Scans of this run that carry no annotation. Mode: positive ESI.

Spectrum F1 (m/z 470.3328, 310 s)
Mass         INTENSITY
174.1488     13
325.3123     15
350.3430     4
458.4207     100
470.3311     4

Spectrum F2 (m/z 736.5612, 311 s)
Mass         INTENSITY
540.4765     22
664.4680     31
678.5103     8
701.5613     4
723.5432     100

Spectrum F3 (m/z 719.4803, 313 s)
Mass         INTENSITY
149.0233     14
167.0333     5
205.0850     7
219.1710     6
279.1590     18
301.1404     37
391.2858     48
399.2469     4
413.2645     100
686.5370     5
691.4160     15
691.4438     10
691.4931     5
719.4755     8

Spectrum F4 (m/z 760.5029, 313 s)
Mass         INTENSITY
149.0213     6
184.0720     31
205.0852     5
219.1753     17
279.1583     18
301.1405     40
391.2870     44
413.2668     100
575.5009     13
619.4632     15
686.4867     9
691.3777     6
691.4188     26
691.4462     5
691.4780     5
702.4529     11
702.5703     44
719.4213     5
719.4538     23
719.4932     9
719.5659     9
760.5080     44

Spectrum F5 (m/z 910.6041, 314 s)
Mass         INTENSITY
385.2743     5
723.5355     98
724.5391     15
725.5417     100
852.5541     20
908.5477     48

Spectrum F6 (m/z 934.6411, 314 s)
Mass         INTENSITY
527.3016     4
693.3574     6
723.5355     18
724.5377     14
725.5436     93
749.4304     10
852.5568     17
908.5419     6
910.5517     100
934.6393     55

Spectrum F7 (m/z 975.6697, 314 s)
Mass         INTENSITY
59.0622      3
415.1752     3
471.2365     4
527.3021     6
581.2379     4
637.2999     6
675.3551     3
693.3656     8
723.5392     6
724.5448     5
725.5392     36
731.4202     5
749.4262     14
805.4918     4
852.5530     6
910.5480     48
934.6436     65
975.6697     100

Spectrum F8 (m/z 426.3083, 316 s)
Mass         INTENSITY
149.0237     29
301.1408     6
391.2831     18
413.2663     100

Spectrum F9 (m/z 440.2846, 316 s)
Mass         INTENSITY
149.0209     14
301.1428     8
391.2845     20
409.2776     7
409.4046     5
413.2671     100
426.3008     7
440.2882     8

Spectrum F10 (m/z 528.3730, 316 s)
Mass         INTENSITY
131.0839     5
159.0209     10
159.0793     47
215.0816     12
253.1216     6
391.2854     6
413.2663     41
440.2889     5
440.3209     4
523.2576     100

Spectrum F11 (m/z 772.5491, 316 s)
Mass         INTENSITY
313.2727     13
413.2662     6
523.2642     20
599.3738     4
599.5034     100
772.5523     9

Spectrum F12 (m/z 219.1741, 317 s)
Mass         INTENSITY
54.9925      6
71.9532      3
98.9774      25
116.9879     14
117.0737     6
119.0847     10
119.0947     2
121.0982     2
129.0744     4
131.0906     2
133.1009     6
157.0998     3
160.0890     4
161.0928     3
161.1269     3
177.0390     4
177.0457     8
183.2218     4
195.0178     2
195.0592     2
203.1399     30
219.1766     100

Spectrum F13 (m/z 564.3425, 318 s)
Mass         INTENSITY
59.0614      6
175.1316     11
179.1054     16
203.1415     13
219.1748     89
235.1697     100
260.1624     18
267.2667     7
277.2159     28
309.2288     13
337.2181     36
346.1753     36
354.2198     9
354.2432     14
354.2599     10
354.3367     9
354.3640     30
413.3223     7
529.4003     8
547.4005     11
547.4294     10
564.3362     40

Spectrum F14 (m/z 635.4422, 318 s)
Mass         INTENSITY
59.0623      25
179.1079     8
203.1382     3
217.1579     3
219.1736     58
235.1696     38
260.1639     17
277.2170     14
309.2272     3
337.2260     14
346.1742     23
354.2445     4
354.2615     4
354.3604     17
413.3271     8
547.4001     4
564.2901     8
564.3478     45
564.4168     12
564.4602     4
618.4424     4
635.4447     100

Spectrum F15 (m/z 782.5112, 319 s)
Mass         INTENSITY
184.0732     27
711.5047     5
778.5405     100
782.5155     14

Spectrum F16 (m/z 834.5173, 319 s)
Mass         INTENSITY
184.0730     11
649.5195     64
693.4893     28
778.5411     24
782.5204     5
828.5571     85
834.5235     100

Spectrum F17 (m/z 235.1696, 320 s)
Mass         INTENSITY
57.0714      18
57.0778      8
119.0889     4
123.0387     2
133.1028     2
179.1042     15
235.1682     100

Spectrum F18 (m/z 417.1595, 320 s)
Mass         INTENSITY
235.1692     9
337.2175     12
340.3574     100
400.3396     4
417.1577     20

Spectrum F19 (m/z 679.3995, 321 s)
Mass         INTENSITY
59.0624      14
415.1786     4
595.3209     8
621.3492     100
651.3812     16

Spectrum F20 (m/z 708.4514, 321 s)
Mass         INTENSITY
88.1123      12
184.0725     45
621.3453     37
651.3862     4
679.3881     70
701.5636     100
708.4416     74

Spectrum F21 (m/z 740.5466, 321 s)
Mass         INTENSITY
88.1125      14
184.0729     3
621.3470     12
651.3904     1
679.3874     18
701.5613     26
708.4429     33
708.5496     1
740.5485     100

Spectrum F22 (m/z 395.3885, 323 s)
Mass         INTENSITY
135.1151     10
149.0263     5
163.1507     5
173.1393     4
255.1776     5
273.1673     72
279.0946     12
349.3156     6
349.3442     16
366.1903     5
366.2174     13
366.2629     100
366.3764     69

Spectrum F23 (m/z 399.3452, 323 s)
Mass         INTENSITY
57.0710      6
59.0624      16
143.0700     11
149.1254     7
199.0674     7
226.2184     5
241.1272     7
256.2565     6
261.1311     7
273.1181     6
273.1678     53
279.0898     14
299.1573     16
340.3535     10
349.3390     22
366.2617     100
366.3730     64
366.4001     10
395.3573     11
395.3832     5
395.4037     14
399.3413     16

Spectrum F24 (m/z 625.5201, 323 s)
Mass         INTENSITY
59.0648      6
133.0990     3
203.1776     3
247.2386     4
256.2644     2
265.2496     4
273.1681     13
279.0909     2
331.3407     2
339.2911     11
349.3459     4
366.2651     19
366.3747     19
395.2537     3
395.2805     2
395.3748     2
395.3963     3
399.2426     9
399.3228     3
399.3438     3
399.3617     2
625.5215     100

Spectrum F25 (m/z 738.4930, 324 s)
Mass         INTENSITY
184.0732     12
595.4720     22
653.4424     5
675.4332     11
689.5542     100
714.5093     13
736.5201     56

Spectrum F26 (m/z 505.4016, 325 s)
Mass         INTENSITY
59.0629      15
163.1112     5
165.0903     26
205.1232     4
429.3737     100

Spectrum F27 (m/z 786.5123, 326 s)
Mass         INTENSITY
184.0730     23
429.3716     5
601.5166     28
645.4881     49
728.5208     39
754.5397     100
786.5117     86

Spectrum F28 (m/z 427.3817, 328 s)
Mass         INTENSITY
121.1057     31
123.0887     5
139.1109     14
185.1156     21
203.1256     100
410.3057     74
427.3863     76

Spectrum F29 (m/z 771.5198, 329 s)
Mass         INTENSITY
184.0724     32
721.5853     10
730.5378     100

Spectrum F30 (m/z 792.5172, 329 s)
Mass         INTENSITY
184.0711     5
223.0635     6
285.0106     8
297.0833     5
299.0621     17
355.0695     45
359.0291     17
371.1010     38
385.2695     24
429.0880     19
445.1195     22
503.1084     12
519.1384     4
599.5062     5
721.5880     6
730.5375     100
741.1924     13
771.5222     4
776.2281     85
792.5096     48

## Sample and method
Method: QTOF positive mode
Run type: pooled QC
Title: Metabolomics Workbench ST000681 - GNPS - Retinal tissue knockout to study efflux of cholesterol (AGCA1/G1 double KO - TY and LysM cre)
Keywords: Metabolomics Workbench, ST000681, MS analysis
